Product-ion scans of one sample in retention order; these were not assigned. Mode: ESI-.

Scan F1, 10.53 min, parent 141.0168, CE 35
59.014: 100.0

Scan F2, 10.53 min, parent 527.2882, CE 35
294.914: 8.3, 280.980: 14.5, 141.017: 24.5, 116.972: 100.0, 89.962: 11.0

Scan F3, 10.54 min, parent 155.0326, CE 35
76.970: 1.3, 73.029: 8.2, 59.014: 100.0

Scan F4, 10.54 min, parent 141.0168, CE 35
60.017: 98.0, 59.014: 100.0

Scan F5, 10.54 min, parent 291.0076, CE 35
141.017: 34.0, 127.001: 73.3, 59.014: 100.0

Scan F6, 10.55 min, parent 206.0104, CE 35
124.121: 14.9, 124.007: 100.0, 106.980: 1.1, 79.957: 56.2, 64.970: 1.1, 59.014: 2.8, 41.998: 1.2

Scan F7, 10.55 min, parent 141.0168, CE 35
90.127: 1.8, 70.883: 1.8, 61.018: 98.8, 60.017: 7.7, 59.014: 100.0

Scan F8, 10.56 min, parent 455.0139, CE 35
446.014: 1.1, 373.442: 1.1, 305.023: 1.9, 291.007: 5.1, 223.020: 6.0, 209.004: 9.4, 208.985: 3.7, 208.005: 1.2, 207.977: 1.4, 142.020: 1.4, 141.017: 100.0, 128.004: 1.7, 127.001: 92.8, 126.003: 3.9, 124.007: 5.8, 92.049: 1.1, 61.988: 2.7, 59.014: 44.4

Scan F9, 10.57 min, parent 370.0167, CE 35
206.124: 1.1, 206.010: 11.6, 141.017: 1.7, 124.121: 2.3, 124.007: 100.0, 79.957: 2.2, 59.014: 5.1

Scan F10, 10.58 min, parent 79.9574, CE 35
79.957: 100.0, 77.956: 2.9, 74.409: 2.8, 69.053: 2.8, 69.051: 2.7, 67.920: 3.1, 58.165: 2.6, 56.723: 2.5, 55.980: 3.0, 41.577: 2.6

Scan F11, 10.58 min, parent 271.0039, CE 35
124.007: 100.0, 79.957: 11.5

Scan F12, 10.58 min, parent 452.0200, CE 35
288.013: 1.4, 206.010: 38.5, 141.017: 6.1, 124.122: 1.1, 124.007: 100.0, 79.957: 1.2, 59.014: 3.7

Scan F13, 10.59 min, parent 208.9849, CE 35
127.001: 5.7, 124.007: 100.0, 106.980: 1.4, 79.957: 44.9, 68.996: 1.4, 61.988: 84.2, 59.014: 36.4, 44.998: 31.2

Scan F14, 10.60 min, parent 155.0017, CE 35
76.970: 1.5, 73.029: 1.6, 59.014: 100.0

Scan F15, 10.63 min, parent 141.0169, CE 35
59.014: 100.0

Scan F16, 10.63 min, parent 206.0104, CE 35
166.794: 1.0, 124.122: 20.3, 124.007: 100.0, 106.981: 1.9, 79.957: 52.8, 64.970: 1.6, 64.956: 1.1, 59.014: 8.5, 41.998: 1.7

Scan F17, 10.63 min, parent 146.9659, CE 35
87.009: 1.2, 61.988: 100.0

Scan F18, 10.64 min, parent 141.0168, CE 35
60.017: 99.5, 59.014: 100.0, 41.998: 1.3

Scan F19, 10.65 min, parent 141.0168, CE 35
132.094: 1.1, 101.980: 1.2, 97.066: 1.1, 89.014: 1.6, 83.050: 1.3, 61.988: 8.9, 61.018: 92.9, 60.017: 12.0, 59.014: 100.0, 44.998: 7.3, 41.998: 1.5

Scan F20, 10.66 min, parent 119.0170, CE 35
59.014: 100.0

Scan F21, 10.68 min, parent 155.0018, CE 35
76.970: 1.4, 73.029: 1.0, 59.014: 100.0

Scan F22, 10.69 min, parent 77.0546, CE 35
77.054: 100.0, 59.014: 82.2, 50.727: 1.0

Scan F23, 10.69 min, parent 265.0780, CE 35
121.044: 100.0, 102.027: 4.2, 77.054: 42.9

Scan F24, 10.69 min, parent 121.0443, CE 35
103.031: 5.3, 78.058: 100.0, 77.054: 34.6

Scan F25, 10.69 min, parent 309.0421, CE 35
309.042: 10.7, 307.029: 1.9, 240.048: 4.1, 143.026: 100.0, 141.013: 3.0, 123.003: 3.3, 77.054: 6.0

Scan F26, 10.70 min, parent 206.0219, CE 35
124.121: 1.9, 124.007: 1.7, 121.044: 83.2, 102.027: 5.6, 77.054: 100.0, 61.988: 48.0

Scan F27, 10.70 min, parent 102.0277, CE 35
102.027: 2.3, 59.014: 6.1, 57.031: 1.5, 56.025: 1.5, 41.998: 100.0

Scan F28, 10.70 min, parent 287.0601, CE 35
143.026: 3.8, 121.044: 100.0, 102.027: 4.2, 77.054: 38.0, 59.014: 2.5

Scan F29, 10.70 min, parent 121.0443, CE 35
104.032: 6.2, 79.059: 100.0, 78.977: 1.2, 78.058: 7.6, 77.054: 91.7, 68.928: 1.2, 59.014: 1.2, 41.909: 1.1

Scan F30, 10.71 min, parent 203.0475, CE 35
143.026: 1.8, 121.044: 70.0, 102.027: 8.2, 77.054: 100.0

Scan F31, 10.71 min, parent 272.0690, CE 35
128.035: 9.5, 121.044: 100.0, 102.027: 4.8, 77.054: 42.0

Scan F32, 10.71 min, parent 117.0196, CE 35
117.019: 7.8, 99.925: 6.0, 99.008: 5.3, 75.008: 2.6, 73.029: 100.0, 71.050: 1.3, 59.014: 5.9, 55.019: 2.4

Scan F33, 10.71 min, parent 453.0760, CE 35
309.042: 4.2, 307.029: 1.1, 143.026: 4.5, 122.047: 1.7, 121.044: 100.0, 102.027: 2.6, 77.054: 21.3

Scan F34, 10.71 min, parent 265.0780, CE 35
122.048: 95.0, 121.044: 100.0, 103.031: 5.9, 102.027: 3.9, 78.058: 31.8, 77.054: 53.1

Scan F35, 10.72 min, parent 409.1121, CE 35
287.060: 9.0, 265.077: 11.1, 143.026: 2.0, 122.047: 1.7, 121.044: 100.0, 102.027: 1.9, 77.054: 14.6

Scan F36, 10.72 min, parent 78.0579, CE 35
78.058: 100.0, 65.508: 10.6, 64.674: 8.1, 60.017: 28.5, 50.727: 14.6, 50.207: 8.8, 49.762: 8.8, 42.911: 10.1, 41.515: 7.5, 41.440: 10.2, 40.032: 8.6

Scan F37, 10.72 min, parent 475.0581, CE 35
475.057: 10.0, 310.044: 4.4, 309.041: 100.0, 308.032: 1.1, 307.029: 13.9, 283.062: 4.5, 240.048: 12.2, 144.029: 1.7, 143.026: 53.6, 77.054: 1.2

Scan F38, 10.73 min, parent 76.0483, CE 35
76.050: 24.9, 76.048: 100.0, 67.839: 19.8, 57.955: 20.9, 50.779: 22.3, 50.727: 37.9, 44.118: 20.3, 43.972: 19.8, 42.268: 17.9

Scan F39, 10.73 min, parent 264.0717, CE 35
143.026: 1.1, 121.044: 100.0, 120.038: 27.1, 102.027: 4.3, 77.054: 44.3, 76.048: 11.2

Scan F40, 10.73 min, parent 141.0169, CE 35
59.014: 100.0

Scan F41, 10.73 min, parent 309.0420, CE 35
241.051: 6.9, 184.844: 3.7, 145.030: 4.6, 144.029: 95.4, 143.026: 100.0, 128.035: 4.2, 78.058: 5.0, 77.054: 7.9, 61.988: 3.1

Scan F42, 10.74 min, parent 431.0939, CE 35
377.228: 1.6, 345.977: 1.7, 310.045: 3.0, 309.042: 100.0, 307.029: 9.5, 287.047: 2.0, 283.061: 2.7, 240.048: 12.3, 143.026: 77.3, 123.003: 1.6, 121.044: 5.6, 112.039: 1.4, 102.993: 1.6, 77.054: 3.0

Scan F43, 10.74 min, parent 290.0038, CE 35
290.003: 17.9, 246.013: 9.9, 230.989: 13.9, 228.976: 13.5, 203.973: 39.9, 157.965: 10.5, 150.871: 10.5, 148.057: 10.6, 144.959: 10.4, 143.952: 28.0, 139.954: 14.1, 125.941: 13.5, 124.007: 100.0, 74.032: 20.0, 66.073: 9.5, 61.018: 11.1, 59.014: 94.1

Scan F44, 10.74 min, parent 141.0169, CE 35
60.017: 96.6, 59.014: 100.0, 41.998: 2.6

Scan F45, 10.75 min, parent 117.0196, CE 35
59.014: 100.0

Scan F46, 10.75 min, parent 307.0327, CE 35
225.029: 14.8, 143.026: 100.0, 121.044: 1.1, 77.054: 4.0, 59.014: 1.7

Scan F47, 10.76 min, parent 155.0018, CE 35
76.970: 1.5, 59.014: 100.0

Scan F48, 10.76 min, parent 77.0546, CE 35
77.054: 70.5, 59.014: 100.0, 50.728: 1.2

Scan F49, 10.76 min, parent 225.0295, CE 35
225.029: 1.1, 143.026: 100.0, 141.014: 1.3, 123.003: 1.2, 77.054: 15.9, 61.018: 1.3, 59.014: 5.3

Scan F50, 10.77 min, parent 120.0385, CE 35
76.048: 8.9, 60.017: 100.0, 59.014: 99.1

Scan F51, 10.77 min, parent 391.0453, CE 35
374.349: 2.4, 343.029: 2.4, 309.042: 70.5, 307.029: 11.7, 283.062: 3.6, 275.030: 2.3, 240.048: 11.8, 227.033: 2.8, 144.030: 3.3, 143.026: 100.0, 141.013: 2.6, 106.846: 2.1, 79.071: 2.6, 61.988: 6.5, 59.014: 3.5

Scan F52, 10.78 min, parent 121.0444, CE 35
121.044: 10.6, 102.027: 4.8, 77.054: 100.0, 61.018: 8.8, 59.014: 10.2

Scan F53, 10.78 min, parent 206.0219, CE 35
124.122: 24.2, 124.007: 17.3, 121.044: 77.8, 114.020: 3.7, 112.869: 3.6, 79.957: 11.9, 77.054: 100.0, 61.988: 39.1, 59.014: 6.2

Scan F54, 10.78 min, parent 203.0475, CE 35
143.026: 1.4, 121.044: 66.6, 102.027: 6.2, 78.062: 1.7, 77.054: 100.0, 70.005: 1.5, 61.988: 2.4, 59.014: 5.1, 41.986: 1.2

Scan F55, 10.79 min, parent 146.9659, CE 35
61.988: 100.0

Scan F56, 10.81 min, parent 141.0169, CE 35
59.014: 100.0

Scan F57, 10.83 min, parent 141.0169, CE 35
60.017: 96.8, 59.014: 100.0, 41.998: 2.7

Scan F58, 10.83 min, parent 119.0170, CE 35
59.014: 100.0

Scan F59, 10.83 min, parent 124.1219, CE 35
124.122: 27.6, 91.910: 1.7, 80.062: 1.8, 79.957: 53.6, 72.878: 2.0, 66.035: 2.9, 59.014: 3.0, 41.998: 100.0, 40.999: 1.8

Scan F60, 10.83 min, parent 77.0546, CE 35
77.054: 53.1, 65.920: 1.0, 59.014: 100.0, 50.728: 1.3

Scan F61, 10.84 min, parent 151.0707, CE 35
151.071: 9.6, 106.077: 64.1, 88.067: 100.0, 86.051: 37.8

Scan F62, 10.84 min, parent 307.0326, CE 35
225.029: 15.8, 143.026: 100.0, 121.044: 1.3, 77.054: 4.4, 59.014: 2.8

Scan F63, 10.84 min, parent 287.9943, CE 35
227.974: 1.1, 203.973: 2.6, 143.952: 3.9, 122.047: 2.0, 121.044: 3.0, 77.054: 1.7, 59.014: 100.0

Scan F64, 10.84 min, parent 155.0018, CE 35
76.970: 1.6, 59.014: 100.0

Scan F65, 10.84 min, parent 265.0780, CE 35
121.044: 100.0, 112.985: 2.0, 102.027: 4.0, 77.054: 43.2, 68.996: 1.7

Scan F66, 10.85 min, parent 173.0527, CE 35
173.052: 100.0, 166.862: 2.5, 154.947: 9.3, 146.070: 60.5, 144.054: 3.5, 106.077: 46.5, 104.062: 41.4, 100.991: 2.1, 76.970: 3.3, 68.996: 2.8, 59.013: 3.0, 41.949: 2.2

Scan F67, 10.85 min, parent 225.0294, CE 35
143.026: 100.0, 108.905: 1.8, 97.066: 2.2, 77.054: 23.0, 72.993: 1.9, 61.018: 3.2, 59.014: 11.9

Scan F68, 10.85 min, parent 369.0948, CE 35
369.094: 9.4, 173.052: 100.0, 146.070: 11.8, 106.077: 3.7

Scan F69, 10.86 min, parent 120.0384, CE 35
120.038: 2.7, 76.048: 28.5, 60.017: 100.0, 59.014: 98.4

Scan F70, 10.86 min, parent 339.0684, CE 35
339.069: 13.4, 270.075: 1.1, 173.052: 100.0, 146.070: 14.3, 143.026: 33.0, 123.003: 1.0, 121.044: 1.1, 106.077: 4.6, 77.054: 2.5

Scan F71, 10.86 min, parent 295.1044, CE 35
173.052: 12.9, 151.070: 2.4, 146.070: 1.6, 121.044: 100.0, 106.077: 1.8, 102.027: 3.6, 88.067: 1.0, 77.054: 36.1

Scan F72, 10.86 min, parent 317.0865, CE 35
173.053: 9.0, 146.070: 1.8, 121.044: 100.0, 102.027: 4.1, 77.054: 32.4

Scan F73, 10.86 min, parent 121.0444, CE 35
121.044: 10.6, 102.027: 4.6, 77.054: 100.0, 61.018: 1.3, 59.014: 1.4

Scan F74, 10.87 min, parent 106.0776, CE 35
106.077: 100.0, 88.067: 1.4, 86.051: 1.4, 72.922: 0.9, 60.017: 4.5, 59.014: 2.2, 52.023: 0.8, 46.001: 14.3, 45.993: 13.2, 44.998: 25.1

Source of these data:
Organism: Homo sapiens
Mass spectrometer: Thermo Orbitrap Fusion Lumos Tribrid
Preparation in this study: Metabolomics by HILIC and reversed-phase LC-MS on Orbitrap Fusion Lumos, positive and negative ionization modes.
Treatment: rapamycin (mTOR inhibitor)
Health: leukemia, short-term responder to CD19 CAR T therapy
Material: CAR-T cells
Method: HILIC negative mode
Run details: outcome: Short term responders
Study: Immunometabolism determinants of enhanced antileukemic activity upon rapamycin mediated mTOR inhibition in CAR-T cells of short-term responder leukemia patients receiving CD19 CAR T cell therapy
